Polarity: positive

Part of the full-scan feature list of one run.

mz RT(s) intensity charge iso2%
1021.567 1052 7.1e1 - -
635.570 1052 6.7e1 - -
622.569 1053 1.0e2 - -
592.530 1053 9.5e1 - -
650.583 1053 8.3e1 - -
647.575 1053 5.8e1 - -
628.529 1053 5.8e1 - -
552.508 1053 8.9e1 - -
648.581 1054 9.0e1 - -
660.593 1054 7.5e1 - -
568.536 1054 6.3e1 - -
588.502 1054 6.0e1 - -
694.643 1054 5.9e1 - -
602.509 1054 5.5e1 - -
536.475 1054 5.5e1 - -
596.565 1054 8.2e1 - -
566.525 1054 7.0e1 1 -
638.606 1054 6.4e1 - -
688.608 1054 5.7e1 - -
621.563 1054 5.6e1 - -
672.590 1055 5.7e1 - -
678.613 1055 7.0e1 - -
540.505 1055 5.4e1 - -
171.182 1056 4.1e2 1 -
100.116 1056 2.3e2 - -
201.228 1056 7.9e1 - -
128.146 1056 5.9e1 - -
144.983 1056 2.8e2 - -
102.133 1056 5.6e1 - -
614.517 1056 5.6e1 - -
580.528 1057 7.5e1 - -
704.626 1057 5.4e1 - -
103.961 1058 7.7e1 - -
265.955 1058 1.3e2 - -
741.810 1058 6.0e1 - -
770.785 1059 1.5e2 - -
430.888 1060 2.5e2 - -
838.765 1060 1.1e2 - -
469.895 1060 8.2e1 - -
644.547 1060 6.8e1 - -
226.946 1060 3.3e2 - -
498.867 1060 1.3e2 - -
906.747 1060 1.2e2 - -
1021.551 1060 6.4e1 - -
877.769 1060 5.9e1 - -
702.807 1061 1.8e2 - -
634.828 1061 1.5e2 - -
1110.688 1061 6.2e1 - -
566.848 1061 1.5e2 - -
809.798 1061 5.9e1 - -
401.914 1061 5.7e1 - -
362.909 1062 1.5e2 - -
974.732 1062 8.1e1 - -
618.551 1062 7.3e1 - -
638.590 1062 7.2e1 - -
1042.708 1062 7.2e1 - -
158.965 1062 2.1e2 - -
566.507 1062 5.9e1 - -
652.610 1063 6.1e1 - -
822.452 1063 5.9e1 - -
620.567 1063 9.7e1 - -
676.602 1063 7.6e1 - -
678.620 1063 7.1e1 - -
690.604 1063 6.8e1 - -
674.595 1063 5.8e1 - -
594.549 1064 8.2e1 - -
606.546 1064 9.9e1 - -
624.588 1064 7.7e1 - -
802.713 1064 6.7e1 - -
552.504 1064 5.9e1 - -
631.539 1064 5.6e1 - -
646.571 1065 8.4e1 - -
660.583 1065 7.9e1 - -
664.601 1065 7.6e1 - -
566.517 1065 7.2e1 - -
645.549 1065 6.2e1 - -
616.528 1065 6.1e1 - -
550.494 1065 6.0e1 - -
661.573 1065 5.4e1 - -
644.555 1065 6.5e1 - -
537.876 1065 5.7e1 - -
595.548 1066 6.0e1 - -
658.557 1066 6.0e1 - -
672.565 1066 5.9e1 - -
606.539 1067 8.8e1 - -
622.581 1067 8.7e1 1 -
662.598 1067 8.4e1 - -
632.562 1067 8.3e1 - -
678.613 1067 7.5e1 1 -
623.570 1067 6.3e1 - -
588.500 1067 6.1e1 - -
582.546 1067 6.0e1 - -
602.510 1067 5.7e1 - -
608.562 1067 9.6e1 - -
647.561 1068 6.0e1 - -
676.619 1068 5.7e1 - -
146.982 1069 2.3e2 - -
103.961 1069 1.6e2 - -
102.036 1069 1.0e2 - -
149.955 1070 1.7e2 - -
